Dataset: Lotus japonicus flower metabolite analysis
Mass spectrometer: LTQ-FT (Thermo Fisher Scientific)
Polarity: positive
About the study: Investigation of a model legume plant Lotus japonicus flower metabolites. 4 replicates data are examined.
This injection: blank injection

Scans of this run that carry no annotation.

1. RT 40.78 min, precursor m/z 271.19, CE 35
M, 10-30%: 254.26 230.96 226.12 225.31 183.03. S, above 30% of base peak: 271.29 263.66 262.18 253.46 229.55 215.02 211.05 135.10.

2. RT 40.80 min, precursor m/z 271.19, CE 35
M, 10-30%: 225.46 211.18. S, above 30% of base peak: 271.19 253.18 252.05 227.22.

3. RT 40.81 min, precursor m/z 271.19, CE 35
W, below 10%: 230.83 229.98 216.02 127.04. M, 10-30%: 271.27 254.53 238.98 121.16. S, above 30% of base peak: 253.17 211.07.

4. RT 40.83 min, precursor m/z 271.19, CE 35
W, below 10%: 229.71. M, 10-30%: 255.30 239.03 235.21 232.95 226.37 211.13 196.01. S, above 30% of base peak: 271.06 254.18 253.39 252.71 231.17.

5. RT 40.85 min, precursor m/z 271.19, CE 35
W, below 10%: 248.77 247.98 212.39 121.27. M, 10-30%: 271.40 253.96 252.23 245.24 239.29 231.12 216.34 157.12. S, above 30% of base peak: 253.15 211.01.

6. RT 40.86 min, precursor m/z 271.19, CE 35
M, 10-30%: 254.47 234.16 231.02 229.06 214.13 151.91 134.00 128.10 106.96. S, above 30% of base peak: 271.49 253.08 235.48 211.05 156.95.

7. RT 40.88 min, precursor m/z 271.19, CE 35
M, 10-30%: 239.45 231.08 185.12 173.26 157.20. S, above 30% of base peak: 271.18 254.41 253.07 229.33 211.12.

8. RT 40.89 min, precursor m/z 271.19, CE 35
W, below 10%: 214.14 161.14 88.28. M, 10-30%: 136.22. S, above 30% of base peak: 271.14 253.12 252.14 239.22 157.16.

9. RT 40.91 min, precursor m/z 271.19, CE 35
S, above 30% of base peak: 255.16 254.30 252.89 252.04 238.93 230.50 227.13 211.21 140.98.

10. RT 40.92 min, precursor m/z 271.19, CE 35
M, 10-30%: 229.96 217.33 197.18. S, above 30% of base peak: 271.54 254.33 253.21 240.01 239.13 235.30 228.99 226.06 211.21 176.29 138.04.

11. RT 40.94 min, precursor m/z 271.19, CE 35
W, below 10%: 233.14 193.18 159.09 151.29. M, 10-30%: 271.48 239.17 235.98. S, above 30% of base peak: 254.27 253.05.

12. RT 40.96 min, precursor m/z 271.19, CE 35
W, below 10%: 215.54 147.18 81.21. M, 10-30%: 211.19 128.41. S, above 30% of base peak: 271.35 254.49 253.25 239.20 229.93.

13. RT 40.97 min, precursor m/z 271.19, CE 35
W, below 10%: 84.97. M, 10-30%: 254.47 253.76 252.18 240.16 234.04 228.61 212.18 197.12 101.21. S, above 30% of base peak: 271.41 269.61 253.05 239.32.

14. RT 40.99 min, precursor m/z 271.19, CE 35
W, below 10%: 271.29. M, 10-30%: 230.87 215.50 212.48 156.13 151.32 127.28. S, above 30% of base peak: 254.36 253.28 239.11 228.90.

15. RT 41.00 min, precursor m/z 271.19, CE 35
W, below 10%: 193.06. M, 10-30%: 242.96 239.94 231.14 230.01 212.25 210.95 148.16. S, above 30% of base peak: 253.10 239.09 229.00 227.31 215.31 203.42.

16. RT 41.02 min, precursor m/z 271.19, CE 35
W, below 10%: 254.42 228.34 172.30. M, 10-30%: 230.77 229.82 225.03 173.37 127.35 124.91 113.08. S, above 30% of base peak: 271.55 253.33 229.09 196.32.

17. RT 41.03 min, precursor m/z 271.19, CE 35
W, below 10%: 250.14 237.10 216.30 215.05 199.06 192.94 95.05. M, 10-30%: 255.20 254.33 253.07 239.15 227.18 225.36. S, above 30% of base peak: 271.27.

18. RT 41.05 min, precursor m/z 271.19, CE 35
M, 10-30%: 245.58 239.37 217.32 114.37 97.87. S, above 30% of base peak: 271.10 254.33 253.07 252.28 242.44 231.18 227.12 215.11 157.06.

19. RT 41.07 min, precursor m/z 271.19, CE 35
W, below 10%: 233.47 197.31 156.96 109.12. M, 10-30%: 254.50 253.29 230.98 230.21 229.52 198.64 136.90. S, above 30% of base peak: 270.97 252.45 211.23.

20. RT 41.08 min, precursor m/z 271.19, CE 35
M, 10-30%: 241.08 225.00 215.95 199.31 136.22. S, above 30% of base peak: 271.36 254.25 253.20 251.99 250.87 231.17 229.96 228.34 215.22.

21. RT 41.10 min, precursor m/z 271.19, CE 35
M, 10-30%: 242.02 229.31 212.28 176.00 172.51 112.96. S, above 30% of base peak: 271.43 254.38 253.18 252.19 239.22 230.93 229.93 225.21.

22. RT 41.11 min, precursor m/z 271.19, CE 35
W, below 10%: 243.04 196.22 184.17. M, 10-30%: 254.13 252.38 246.89 240.29 231.09 228.71 227.11 212.24. S, above 30% of base peak: 253.35 239.27 211.34.

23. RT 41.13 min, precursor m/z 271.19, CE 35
M, 10-30%: 253.15 252.14 242.75 234.89 229.15 214.25 199.29 116.28. S, above 30% of base peak: 271.15 239.21 229.84 225.01 212.01 211.39.

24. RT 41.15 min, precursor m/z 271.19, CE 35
W, below 10%: 234.12 227.08 116.14 109.24. M, 10-30%: 252.15 249.46 242.16 239.31 211.07 93.13. S, above 30% of base peak: 271.30 252.95 231.08 229.92.

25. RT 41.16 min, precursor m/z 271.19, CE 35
W, below 10%: 211.15. M, 10-30%: 247.50 229.67 227.32 226.24 216.89 157.28 99.98 91.21. S, above 30% of base peak: 271.39 253.15 239.08 212.35 202.19.

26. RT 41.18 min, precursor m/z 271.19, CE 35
W, below 10%: 173.45. M, 10-30%: 254.07 233.29 230.85 228.57 227.12 226.39 210.06 184.56. S, above 30% of base peak: 271.45 253.24 239.38 224.53 215.14.

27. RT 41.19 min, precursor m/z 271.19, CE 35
M, 10-30%: 254.02 230.78 227.30 210.92 203.21 188.76 181.89 149.13 114.20. S, above 30% of base peak: 271.24 258.32 253.37 239.05 230.18.

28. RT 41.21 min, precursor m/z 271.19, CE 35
M, 10-30%: 240.04 230.05 225.81 213.10 211.49 155.06 113.14. S, above 30% of base peak: 271.28 257.20 253.20 234.67 230.90 227.12 210.89.

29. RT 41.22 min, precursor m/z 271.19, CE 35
W, below 10%: 226.91. M, 10-30%: 253.03 239.25 225.05 163.14 143.45 95.09. S, above 30% of base peak: 271.34 252.32 230.55 215.15 214.26 211.31 159.15.

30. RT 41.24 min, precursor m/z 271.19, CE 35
W, below 10%: 252.10. M, 10-30%: 226.20 224.97 213.34 157.36. S, above 30% of base peak: 271.30 254.36 253.10 239.12 231.01 230.07 211.18 200.23 93.14.

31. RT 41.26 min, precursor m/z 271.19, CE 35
W, below 10%: 186.38. M, 10-30%: 271.08 250.31 230.05 225.05 205.43 196.53 184.13 158.41 147.26 109.04. S, above 30% of base peak: 253.28 239.22 226.94.

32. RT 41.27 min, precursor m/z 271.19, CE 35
M, 10-30%: 229.08 224.14 213.24 211.21. S, above 30% of base peak: 271.28 254.21 253.40 248.77 227.00 225.04 217.34 215.13 214.49 175.11.

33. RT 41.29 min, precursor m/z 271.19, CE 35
W, below 10%: 239.32 162.37. M, 10-30%: 235.20 227.23 213.04 155.10 147.02 130.14. S, above 30% of base peak: 271.32 253.36 230.12 211.21.

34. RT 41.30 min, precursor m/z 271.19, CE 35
W, below 10%: 210.71. M, 10-30%: 271.16 231.09 212.23 191.30 108.12. S, above 30% of base peak: 253.99 252.94 239.15 230.28.

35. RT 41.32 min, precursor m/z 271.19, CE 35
W, below 10%: 225.92 162.47. M, 10-30%: 271.11 239.23 230.22 229.60 172.25 154.02. S, above 30% of base peak: 253.33 252.70 234.33 231.10.

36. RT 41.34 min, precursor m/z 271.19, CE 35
W, below 10%: 115.81. M, 10-30%: 254.20 226.58 214.37. S, above 30% of base peak: 253.12 239.52 231.13 229.89 228.11 224.99 215.31 212.98 187.02 135.11.

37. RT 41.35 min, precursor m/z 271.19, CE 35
W, below 10%: 239.33 227.59 226.06 215.45 212.16. M, 10-30%: 230.25 225.28 214.23 141.15 135.28. S, above 30% of base peak: 271.19 253.24.

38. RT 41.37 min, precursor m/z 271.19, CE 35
W, below 10%: 252.28 231.21 228.31 225.91 224.31 141.31 80.98. M, 10-30%: 251.25 234.26 229.99 225.11. S, above 30% of base peak: 271.22 253.20 239.30.

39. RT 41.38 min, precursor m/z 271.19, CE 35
M, 10-30%: 199.01 196.09 184.20. S, above 30% of base peak: 271.06 253.04 252.38 240.19 231.15 227.26 215.24 211.07 171.00 148.96 147.21.

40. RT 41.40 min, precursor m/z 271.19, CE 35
W, below 10%: 246.75 227.01 203.13. M, 10-30%: 254.91 237.26 234.03 211.20 135.22 127.15. S, above 30% of base peak: 271.12 253.51 239.32 235.28 230.46.

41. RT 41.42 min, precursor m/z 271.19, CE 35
M, 10-30%: 271.22 255.08 248.20 243.22 228.69 224.66 215.21 183.22 126.39. S, above 30% of base peak: 253.00 231.10 230.17 213.13 131.29.

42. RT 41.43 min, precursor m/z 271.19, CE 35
W, below 10%: 230.02 228.90 206.99 127.08. M, 10-30%: 252.35 250.92 240.03 230.97 227.19 213.45 200.17. S, above 30% of base peak: 271.24 253.21 239.14.

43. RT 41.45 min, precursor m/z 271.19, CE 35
W, below 10%: 224.02 200.89 149.20 138.19. M, 10-30%: 254.25 239.31 230.80 227.10 183.01 119.24 109.23. S, above 30% of base peak: 271.21 253.05 225.13.

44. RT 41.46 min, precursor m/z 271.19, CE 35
W, below 10%: 250.33 215.67 158.92 141.14. M, 10-30%: 271.22 239.26 230.00 227.35 223.67 212.41 210.85. S, above 30% of base peak: 254.04 253.07.

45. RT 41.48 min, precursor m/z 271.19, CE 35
M, 10-30%: 253.44 250.28 237.15 231.41 229.20 228.56 225.24 215.32 211.24 188.98 135.08. S, above 30% of base peak: 252.84 249.18 239.30.

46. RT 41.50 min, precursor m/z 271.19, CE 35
M, 10-30%: 256.75 252.31 248.14 240.23 239.21 231.10 224.94 176.39 133.39. S, above 30% of base peak: 271.36 253.18 235.03 228.37 211.13.

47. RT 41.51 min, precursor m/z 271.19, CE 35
W, below 10%: 187.10 109.31 105.34 93.15. M, 10-30%: 253.37 252.21 248.85 211.17 159.24 147.39. S, above 30% of base peak: 271.33 254.24 239.19 231.00.

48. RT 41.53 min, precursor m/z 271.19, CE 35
W, below 10%: 229.04 202.93 186.18 141.20. M, 10-30%: 271.09 252.30 237.04 234.28 229.96 85.26 83.11. S, above 30% of base peak: 253.14 239.22 215.27.

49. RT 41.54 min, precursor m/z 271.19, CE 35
W, below 10%: 235.01 180.04. M, 10-30%: 261.29 254.34 243.37 221.28 216.32 213.10 182.98 130.77. S, above 30% of base peak: 271.29 253.35 227.24 199.04.

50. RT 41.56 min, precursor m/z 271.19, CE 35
W, below 10%: 239.16 232.75 224.29. M, 10-30%: 253.31 227.51 150.53 113.31. S, above 30% of base peak: 271.28 252.43 250.13 230.08 229.39 211.19 144.32.

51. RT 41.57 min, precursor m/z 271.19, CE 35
M, 10-30%: 231.24 227.53 212.42 157.86. S, above 30% of base peak: 271.34 258.65 254.39 253.10 250.59 245.04 239.09 224.40 215.09 168.12.

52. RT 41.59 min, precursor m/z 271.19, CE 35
W, below 10%: 214.14. M, 10-30%: 234.25 225.31 200.12 161.42 142.09 135.33. S, above 30% of base peak: 271.18 252.82 240.12 239.34 230.13 211.11 81.05.

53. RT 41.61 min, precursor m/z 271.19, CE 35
W, below 10%: 125.87. M, 10-30%: 231.07 211.31 185.13 121.19 100.20. S, above 30% of base peak: 271.30 253.34 239.52 230.09 227.30 215.24.

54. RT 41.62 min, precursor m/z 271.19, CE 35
M, 10-30%: 271.33 252.32 243.29 227.34 224.83 210.09 129.87. S, above 30% of base peak: 239.22 230.68 216.36 212.05 183.17 125.98 124.99.

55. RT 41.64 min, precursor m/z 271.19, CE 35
W, below 10%: 135.11 102.14. M, 10-30%: 271.20 254.34 252.16 230.10 228.05 113.09. S, above 30% of base peak: 253.14 239.13 227.21.

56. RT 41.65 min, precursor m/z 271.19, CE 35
W, below 10%: 255.15 254.01 213.96. M, 10-30%: 234.27 231.44 215.46 161.22 132.09 109.13. S, above 30% of base peak: 271.36 261.91 253.37 252.64 239.07.

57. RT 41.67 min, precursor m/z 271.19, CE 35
W, below 10%: 211.20 185.12 89.91. M, 10-30%: 254.19 242.02 240.28 239.11 198.27 187.40 126.90 113.12. S, above 30% of base peak: 253.27 230.96 229.97.

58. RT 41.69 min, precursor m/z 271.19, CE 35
M, 10-30%: 228.16 226.35 197.18 189.01 183.16 144.96. S, above 30% of base peak: 271.25 254.04 252.96 239.16 230.87 230.12 228.94 196.41.

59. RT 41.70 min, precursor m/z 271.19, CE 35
W, below 10%: 139.42. M, 10-30%: 252.23 240.36 230.98 212.24 195.11 130.25 126.81 83.31. S, above 30% of base peak: 271.40 253.24 239.15 230.29 210.85.

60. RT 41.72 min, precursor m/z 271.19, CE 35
W, below 10%: 235.30 211.26 181.25 175.31. M, 10-30%: 250.36 248.31 228.45 227.21 137.77 102.09. S, above 30% of base peak: 252.82 249.48 239.17.

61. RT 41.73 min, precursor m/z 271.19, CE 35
W, below 10%: 230.00. M, 10-30%: 215.21 212.11 211.22 201.24 176.16 175.17 157.97 140.14. S, above 30% of base peak: 271.35 253.53 252.90 239.15 227.49.

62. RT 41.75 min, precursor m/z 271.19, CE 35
M, 10-30%: 248.75 232.80 230.96 147.13 140.88 122.57. S, above 30% of base peak: 271.14 259.24 255.18 253.38 252.78 229.07 227.31 197.08.

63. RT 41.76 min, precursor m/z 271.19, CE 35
M, 10-30%: 229.09 199.40 195.96 192.36 188.08. S, above 30% of base peak: 271.16 253.35 252.61 250.19 248.00 230.89 201.50 185.28 183.03.

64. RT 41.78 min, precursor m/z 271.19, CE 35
W, below 10%: 230.29 229.12. M, 10-30%: 254.38 226.06 156.25 149.07 126.20. S, above 30% of base peak: 271.15 253.29 252.45 239.20 186.41 114.11.

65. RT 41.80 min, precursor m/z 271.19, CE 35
W, below 10%: 123.00. M, 10-30%: 228.21 227.04 226.33 225.09 217.27 211.25 171.37 157.92 155.21. S, above 30% of base peak: 271.47 252.88 239.17 229.52.

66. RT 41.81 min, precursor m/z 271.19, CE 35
W, below 10%: 228.16. M, 10-30%: 253.21 239.40 229.17 147.03 141.08 135.10 80.89. S, above 30% of base peak: 271.23 252.40 230.28 227.12 188.16 178.31.

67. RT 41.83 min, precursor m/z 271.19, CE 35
W, below 10%: 252.01 241.31 227.00 213.35 147.05 111.15 87.80. M, 10-30%: 239.29 230.98 228.93 228.10 211.12. S, above 30% of base peak: 271.44 253.12.

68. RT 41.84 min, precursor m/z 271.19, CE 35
W, below 10%: 240.52 155.25. M, 10-30%: 253.17 252.08 230.96 229.97 228.87 215.23 210.72 200.19 149.20. S, above 30% of base peak: 239.06 226.37.

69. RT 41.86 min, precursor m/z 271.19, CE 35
M, 10-30%: 229.11 196.25 184.95 160.27 105.25. S, above 30% of base peak: 271.03 254.12 253.11 240.23 239.34 230.19 226.18 212.34 95.99.

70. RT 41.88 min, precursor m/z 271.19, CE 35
M, 10-30%: 238.73 233.87 227.30 225.40 213.24 158.19. S, above 30% of base peak: 271.30 253.15 252.24 240.07 230.29 229.01 214.76 197.11.

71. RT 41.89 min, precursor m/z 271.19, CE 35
W, below 10%: 239.08 226.09 158.20. M, 10-30%: 271.22 254.54 235.07 231.17 229.97 197.10 108.26. S, above 30% of base peak: 253.15 213.07 210.92.

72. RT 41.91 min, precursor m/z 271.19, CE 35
M, 10-30%: 225.11 215.08 110.99. S, above 30% of base peak: 271.34 253.06 238.95 236.13 229.79 227.04 226.01 218.15 217.18 211.01 189.07.

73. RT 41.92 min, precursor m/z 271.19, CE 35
M, 10-30%: 254.41 248.04 240.27 227.27 220.41 215.01 213.50. S, above 30% of base peak: 271.24 253.02 242.12 239.09 230.20 211.24 196.12.

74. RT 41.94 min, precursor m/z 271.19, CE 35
W, below 10%: 234.00 230.23 168.53 157.18 147.28 125.11. M, 10-30%: 253.76 244.10 233.01 227.29 225.23 195.17. S, above 30% of base peak: 253.11 239.19.

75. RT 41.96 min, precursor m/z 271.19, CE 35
M, 10-30%: 254.20 251.89 214.32 166.23 148.09 141.14 130.23 113.29. S, above 30% of base peak: 271.20 253.12 239.27 231.05 227.57 211.05.

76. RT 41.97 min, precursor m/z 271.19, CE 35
M, 10-30%: 271.32 261.02 229.23 225.16 213.96 211.23 197.23 189.04 182.91 174.27 85.18. S, above 30% of base peak: 253.22 239.04 215.44.

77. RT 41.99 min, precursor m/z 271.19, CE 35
M, 10-30%: 244.66 239.96 229.16 225.28 195.25 193.23. S, above 30% of base peak: 271.25 254.26 253.48 239.36 231.03 230.25 211.41 190.18.

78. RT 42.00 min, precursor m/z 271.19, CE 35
M, 10-30%: 271.38 227.07 225.75 211.24 209.32 188.18 178.29 176.16 148.97 95.00. S, above 30% of base peak: 253.01 246.60 239.37 230.31.

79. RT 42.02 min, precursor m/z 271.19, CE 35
M, 10-30%: 233.23 215.40 189.13 120.98. S, above 30% of base peak: 271.18 261.28 253.17 230.81 230.09 226.98 225.18 213.26 171.06 151.12.

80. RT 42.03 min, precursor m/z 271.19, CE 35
M, 10-30%: 253.42 251.94 250.43 243.97 240.56 239.31 229.16 213.22. S, above 30% of base peak: 271.17 261.33 230.33 227.09 188.05 161.30.

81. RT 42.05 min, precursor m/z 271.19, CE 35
W, below 10%: 122.99. M, 10-30%: 257.15 254.13 240.31 239.34 226.98 213.06 114.18 83.09. S, above 30% of base peak: 271.39 253.05 230.24 211.13 141.20.

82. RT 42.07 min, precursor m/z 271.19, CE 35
W, below 10%: 251.12 230.92 172.06 159.15 130.98 102.11. M, 10-30%: 254.24 242.36 239.07 230.09 225.98 224.84. S, above 30% of base peak: 271.07 253.16.

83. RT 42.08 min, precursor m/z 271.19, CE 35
W, below 10%: 196.31 189.35 153.11. M, 10-30%: 271.22 251.95 228.25 227.21 213.12 184.05 131.22. S, above 30% of base peak: 253.27 239.35 231.11 229.80.

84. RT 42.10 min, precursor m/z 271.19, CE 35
M, 10-30%: 271.50 256.27 254.26 252.05 243.00 215.08 173.24 163.40 101.12. S, above 30% of base peak: 253.17 249.25 248.00 239.45 198.14.

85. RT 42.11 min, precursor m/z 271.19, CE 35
M, 10-30%: 231.26 216.13 147.19 127.23. S, above 30% of base peak: 271.23 253.41 252.17 239.13 227.02 215.44 214.48 201.30 178.25 158.27.

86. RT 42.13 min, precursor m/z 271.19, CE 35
W, below 10%: 234.49 163.81 115.92. M, 10-30%: 236.16 230.86 229.75 211.51 127.14. S, above 30% of base peak: 271.31 254.18 253.25 239.13 227.36 225.27.

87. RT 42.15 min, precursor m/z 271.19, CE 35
M, 10-30%: 234.12 213.03 158.07 125.27 111.00. S, above 30% of base peak: 271.39 253.24 252.06 240.27 239.13 235.16 229.59 225.15 215.34.

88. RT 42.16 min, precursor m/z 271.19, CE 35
M, 10-30%: 254.14 189.31 172.38 159.10. S, above 30% of base peak: 271.01 253.27 252.54 250.31 239.29 231.10 230.25 228.42 214.99 211.26.

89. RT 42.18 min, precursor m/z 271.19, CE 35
M, 10-30%: 253.19 240.36 234.92 227.36 226.28 225.22 214.03 187.24 116.09. S, above 30% of base peak: 271.11 254.25 252.44 239.32 215.07.

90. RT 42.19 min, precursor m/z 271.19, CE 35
M, 10-30%: 258.79 249.82 239.32 235.32 231.14 211.25 183.03 137.43 130.10 107.20. S, above 30% of base peak: 271.17 253.19 240.30 214.76.

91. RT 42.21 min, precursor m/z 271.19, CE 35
M, 10-30%: 239.27 235.29 231.33 201.33 171.12 165.24 137.25. S, above 30% of base peak: 271.43 253.32 252.30 227.30 225.19 187.43 155.25.
